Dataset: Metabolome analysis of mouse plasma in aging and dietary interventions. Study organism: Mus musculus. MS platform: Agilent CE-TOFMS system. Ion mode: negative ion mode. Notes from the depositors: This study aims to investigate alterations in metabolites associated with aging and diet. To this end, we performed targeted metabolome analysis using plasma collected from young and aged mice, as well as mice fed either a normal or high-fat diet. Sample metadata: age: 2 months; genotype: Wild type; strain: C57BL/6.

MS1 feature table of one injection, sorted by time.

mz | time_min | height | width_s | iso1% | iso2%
92.341 | 18.37 | 3.0e3 | 10 | - | -
121.233 | 18.37 | 2.3e3 | 8 | - | -
118.368 | 18.37 | 2.0e3 | 6 | - | -
118.058 | 18.37 | 2.0e3 | 5 | - | -
89.024 | 18.37 | 1.4e3 | 3 | - | -
59.886 | 18.38 | 8.5e3 | 8 | - | -
121.663 | 18.38 | 1.6e3 | 7 | - | -
119.802 | 18.39 | 9.3e3 | 4 | - | -
118.882 | 18.39 | 1.7e3 | 5 | - | -
120.173 | 18.40 | 7.3e3 | 7 | - | -
122.047 | 18.40 | 2.5e3 | 7 | - | -
59.949 | 18.42 | 7.5e3 | 4 | - | -
58.901 | 18.43 | 3.9e3 | 5 | - | -
61.126 | 18.43 | 2.7e3 | 7 | - | -
62.031 | 18.43 | 2.7e3 | 6 | - | -
121.188 | 18.43 | 2.5e3 | 8 | - | -
60.184 | 18.44 | 6.8e3 | 33 | - | -
58.789 | 18.44 | 4.2e3 | 6 | - | -
120.702 | 18.44 | 3.2e3 | 7 | - | -
61.185 | 18.44 | 2.4e3 | 3 | - | -
77.996 | 18.45 | 4.0e3 | 19 | - | -
60.849 | 18.45 | 2.7e3 | 11 | - | -
118.034 | 18.45 | 1.9e3 | 6 | - | -
59.823 | 18.46 | 9.8e3 | 3 | - | -
60.166 | 18.46 | 7.0e3 | 4 | - | -
60.211 | 18.46 | 6.4e3 | 5 | - | -
60.419 | 18.46 | 4.4e3 | 6 | - | -
60.954 | 18.46 | 2.6e3 | 5 | - | -
60.491 | 18.47 | 4.2e3 | 6 | - | -
61.472 | 18.47 | 1.9e3 | 6 | - | -
61.555 | 18.47 | 1.7e3 | 7 | - | -
106.021 | 18.48 | 1.7e3 | 19 | - | -
60.636 | 18.49 | 3.7e3 | 4 | - | -
61.313 | 18.49 | 2.1e3 | 5 | - | -
121.278 | 18.49 | 2.0e3 | 3 | - | -
118.984 | 18.50 | 1.8e3 | 5 | - | -
118.958 | 18.50 | 1.7e3 | 12 | - | -
61.108 | 18.52 | 3.0e3 | 7 | - | -
121.142 | 18.52 | 2.9e3 | 4 | - | -
118.749 | 18.52 | 1.7e3 | 3 | - | -
118.685 | 18.52 | 1.7e3 | 7 | - | -
61.801 | 18.52 | 1.5e3 | 8 | - | -
60.799 | 18.53 | 3.0e3 | 3 | - | -
77.023 | 18.53 | 1.6e3 | 20 | - | -
92.218 | 18.56 | 3.8e3 | 4 | - | -
58.643 | 18.57 | 4.0e3 | 5 | - | -
123.992 | 18.57 | 2.0e3 | 10 | - | -
120.173 | 18.58 | 7.4e3 | 17 | - | -
94.015 | 18.58 | 4.6e3 | 94 | - | -
122.046 | 18.58 | 2.9e3 | 6 | - | -
117.965 | 18.58 | 1.5e3 | 7 | - | -
92.380 | 18.59 | 2.7e3 | 5 | - | -
92.616 | 18.59 | 1.6e3 | 5 | - | -
58.901 | 18.60 | 4.1e3 | 7 | - | -
118.375 | 18.60 | 2.0e3 | 6 | - | -
92.133 | 18.62 | 1.0e4 | 14 | - | -
58.535 | 18.62 | 2.7e3 | 5 | - | -
61.445 | 18.62 | 1.9e3 | 4 | - | -
92.313 | 18.63 | 3.1e3 | 5 | - | -
121.176 | 18.63 | 2.5e3 | 6 | - | -
144.996 | 18.63 | 1.9e3 | 10 | - | -
118.489 | 18.64 | 2.0e3 | 5 | - | -
62.032 | 18.66 | 2.3e3 | 5 | - | -
61.427 | 18.67 | 1.9e3 | 6 | - | -
120.319 | 18.68 | 5.1e3 | 5 | - | -
144.991 | 18.68 | 2.0e3 | 3 | - | -
124.031 | 18.68 | 1.8e3 | 7 | - | -
118.869 | 18.68 | 1.6e3 | 9 | - | -
119.681 | 18.69 | 1.2e4 | 3 | - | -
120.383 | 18.71 | 4.4e3 | 6 | - | -
120.817 | 18.71 | 2.9e3 | 6 | - | -
120.984 | 18.73 | 2.5e3 | 6 | - | -
294.981 | 18.73 | 1.6e3 | 197 | - | -
58.971 | 18.74 | 4.5e3 | 9 | - | -
120.658 | 18.75 | 3.4e3 | 9 | - | -
117.966 | 18.75 | 1.7e3 | 3 | - | -
150.048 | 18.75 | 1.5e3 | 3 | - | -
118.147 | 18.76 | 2.1e3 | 9 | - | -
89.024 | 18.76 | 1.6e3 | 23 | - | -
60.265 | 18.77 | 5.6e3 | 6 | - | -
58.784 | 18.77 | 4.3e3 | 7 | - | -
194.989 | 18.77 | 1.9e3 | 5 | - | -
121.444 | 18.77 | 1.9e3 | 3 | - | -
61.090 | 18.78 | 3.0e3 | 4 | - | -
121.483 | 18.78 | 1.8e3 | 6 | - | -
60.292 | 18.81 | 5.3e3 | 6 | - | -
92.191 | 18.81 | 4.6e3 | 20 | - | -
60.749 | 18.81 | 3.1e3 | 5 | - | -
61.222 | 18.81 | 2.4e3 | 16 | - | -
118.514 | 18.81 | 1.9e3 | 4 | - | -
120.754 | 18.82 | 3.1e3 | 7 | - | -
61.267 | 18.82 | 2.1e3 | 4 | - | -
92.464 | 18.82 | 2.0e3 | 5 | - | -
92.374 | 18.83 | 2.6e3 | 6 | - | -
152.059 | 18.83 | 1.8e3 | 87 | - | -
61.609 | 18.83 | 1.6e3 | 5 | - | -
60.129 | 18.85 | 8.7e3 | 12 | - | -
60.166 | 18.85 | 6.9e3 | 7 | - | -
123.994 | 18.85 | 1.8e3 | 4 | - | -
61.094 | 18.86 | 3.2e3 | 7 | - | -
61.554 | 18.86 | 1.7e3 | 6 | - | -
106.021 | 18.87 | 1.9e3 | 16 | - | -
60.243 | 18.88 | 6.0e3 | 7 | - | -
60.754 | 18.88 | 3.0e3 | 7 | - | -
118.933 | 18.88 | 1.8e3 | 9 | - | -
61.755 | 18.88 | 1.6e3 | 7 | - | -
58.820 | 18.89 | 4.3e3 | 11 | - | -
60.184 | 18.91 | 6.9e3 | 4 | - | -
58.941 | 18.92 | 4.7e3 | 9 | - | -
58.892 | 18.92 | 4.0e3 | 6 | - | -
121.278 | 18.92 | 2.3e3 | 9 | - | -
118.692 | 18.92 | 1.8e3 | 4 | - | -
119.872 | 18.93 | 7.8e3 | 4 | - | -
92.246 | 18.93 | 3.8e3 | 5 | - | -
61.819 | 18.93 | 1.5e3 | 7 | - | -
121.367 | 18.94 | 2.0e3 | 7 | - | -
61.934 | 18.94 | 1.4e3 | 6 | - | -
58.767 | 18.95 | 4.3e3 | 5 | - | -
61.190 | 18.95 | 2.3e3 | 5 | - | -
121.253 | 18.95 | 2.1e3 | 4 | - | -
666.025 | 18.95 | 1.5e3 | 220 | - | -
123.989 | 18.96 | 1.6e3 | 5 | - | -
61.710 | 18.96 | 1.6e3 | 8 | - | -
92.133 | 18.97 | 1.0e4 | 11 | - | -
92.162 | 18.98 | 8.8e3 | 10 | - | -
58.678 | 18.98 | 4.1e3 | 8 | - | -
106.025 | 18.98 | 1.8e3 | 7 | - | -
92.537 | 18.99 | 1.8e3 | 5 | - | -
61.090 | 19.01 | 3.1e3 | 6 | - | -
61.272 | 19.01 | 2.2e3 | 13 | - | -
61.326 | 19.03 | 2.1e3 | 5 | - | -
61.436 | 19.03 | 1.8e3 | 6 | - | -
62.085 | 19.03 | 1.4e3 | 8 | - | -
150.048 | 19.03 | 1.4e3 | 13 | - | -
58.883 | 19.04 | 4.2e3 | 9 | - | -
106.021 | 19.04 | 1.9e3 | 6 | - | -
121.528 | 19.04 | 1.9e3 | 3 | - | -
118.084 | 19.05 | 2.0e3 | 5 | - | -
194.983 | 19.05 | 1.9e3 | 8 | - | -
123.993 | 19.05 | 1.9e3 | 5 | - | -
118.901 | 19.05 | 1.5e3 | 6 | - | -
121.894 | 19.06 | 1.5e3 | 5 | - | -
60.826 | 19.07 | 2.8e3 | 7 | - | -
121.240 | 19.07 | 2.4e3 | 8 | - | -
121.611 | 19.07 | 1.7e3 | 6 | - | -
59.846 | 19.08 | 9.2e3 | 6 | - | -
121.214 | 19.08 | 2.4e3 | 7 | - | -
121.182 | 19.09 | 2.4e3 | 7 | - | -
61.637 | 19.09 | 1.6e3 | 4 | - | -
120.173 | 19.11 | 7.2e3 | 10 | - | -
124.035 | 19.11 | 1.9e3 | 13 | - | -
118.438 | 19.11 | 1.7e3 | 3 | - | -
61.792 | 19.12 | 1.5e3 | 5 | - | -
121.791 | 19.13 | 1.4e3 | 6 | - | -
61.755 | 19.14 | 1.5e3 | 7 | - | -
61.112 | 19.15 | 2.9e3 | 5 | - | -
118.622 | 19.16 | 1.7e3 | 4 | - | -
61.600 | 19.16 | 1.7e3 | 7 | - | -
120.242 | 19.17 | 5.7e3 | 5 | - | -
61.308 | 19.17 | 2.2e3 | 4 | - | -
61.696 | 19.17 | 1.6e3 | 5 | - | -
60.247 | 19.20 | 5.9e3 | 5 | - | -
118.583 | 19.20 | 1.8e3 | 4 | - | -
118.710 | 19.20 | 1.7e3 | 8 | - | -
59.945 | 19.21 | 7.7e3 | 5 | - | -
92.190 | 19.21 | 4.6e3 | 8 | - | -
121.598 | 19.21 | 1.8e3 | 6 | - | -
94.995 | 19.21 | 1.4e3 | 12 | - | -
118.400 | 19.22 | 2.1e3 | 5 | - | -
92.632 | 19.22 | 1.4e3 | 10 | - | -
124.035 | 19.24 | 2.0e3 | 5 | - | -
60.121 | 19.25 | 8.9e3 | 9 | - | -
58.941 | 19.25 | 4.5e3 | 7 | - | -
194.984 | 19.25 | 2.2e3 | 16 | - | -
92.218 | 19.26 | 4.1e3 | 7 | - | -
106.025 | 19.27 | 1.6e3 | 7 | - | -
58.937 | 19.28 | 4.6e3 | 11 | - | -
118.109 | 19.30 | 2.0e3 | 9 | - | -
144.996 | 19.30 | 2.0e3 | 25 | - | -
92.470 | 19.31 | 2.0e3 | 3 | - | -
65.998 | 19.31 | 1.5e3 | 14 | - | -
121.380 | 19.32 | 2.0e3 | 7 | - | -
60.184 | 19.33 | 7.0e3 | 31 | - | -
91.035 | 19.33 | 1.8e3 | 11 | - | -
118.628 | 19.33 | 1.7e3 | 5 | - | -
120.856 | 19.34 | 2.6e3 | 7 | - | -
61.372 | 19.34 | 2.0e3 | 6 | - | -
60.826 | 19.35 | 2.8e3 | 7 | - | -
120.172 | 19.36 | 7.8e3 | 16 | - | -
120.523 | 19.36 | 3.8e3 | 7 | - | -
60.699 | 19.36 | 3.2e3 | 9 | - | -
118.508 | 19.36 | 1.9e3 | 4 | - | -
92.223 | 19.37 | 4.1e3 | 3 | - | -
123.990 | 19.37 | 1.8e3 | 21 | - | -
120.791 | 19.38 | 2.9e3 | 10 | - | -
60.392 | 19.40 | 4.6e3 | 9 | - | -
61.272 | 19.40 | 2.1e3 | 5 | - | -
60.473 | 19.41 | 4.1e3 | 6 | - | -
118.615 | 19.41 | 1.9e3 | 5 | - | -
121.727 | 19.41 | 1.4e3 | 7 | - | -
